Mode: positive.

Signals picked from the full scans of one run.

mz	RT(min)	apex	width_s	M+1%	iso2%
102.094	3.46	2.4e1	12	-	-
147.047	3.46	1.5e1	3	-	-
115.976	3.46	5.1e0	3	-	-
111.023	3.48	2.4e1	37	-	-
117.940	3.49	6.1e0	5	-	-
159.973	3.50	8.1e0	10	-	-
130.013	3.50	7.1e0	3	-	-
110.022	3.52	1.1e1	6	-	-
128.954	3.53	3.1e1	3	-	-
114.972	3.53	9.1e0	6	-	-
130.972	3.53	3.3e1	9	-	-
201.009	3.54	1.3e1	5	-	-
594.802	3.56	1.5e1	3	-	-
377.179	3.57	1.1e1	5	-	-
113.030	3.57	6.1e0	3	-	-
100.508	3.58	5.2e0	5	-	-
186.961	3.59	1.5e1	6	-	-
603.136	3.60	3.3e1	3	-	-
437.177	3.60	7.0e0	4	-	-
584.144	3.61	4.5e1	5	-	-
634.065	3.61	3.3e1	4	-	-
681.072	3.61	2.5e1	3	-	-
338.551	3.61	1.9e1	5	-	-
584.743	3.61	1.3e1	3	-	-
436.179	3.62	2.7e1	8	-	-
111.985	3.62	1.6e1	7	-	-
182.985	3.63	1.0e1	4	-	-
501.142	3.64	1.0e1	3	-	-
102.096	3.64	2.4e1	3	-	-
468.044	3.65	6.8e0	4	-	-
155.005	3.66	2.4e1	14	-	-
130.976	3.66	2.1e1	5	-	-
614.146	3.66	6.1e0	5	-	-
450.109	3.67	2.3e1	2	-	-
128.956	3.68	3.6e1	4	-	-
368.131	3.68	5.1e0	3	-	-
452.173	3.69	1.2e1	2	-	-
112.017	3.69	1.1e1	3	-	-
158.010	3.70	1.4e1	4	-	-
774.197	3.70	1.0e1	3	-	-
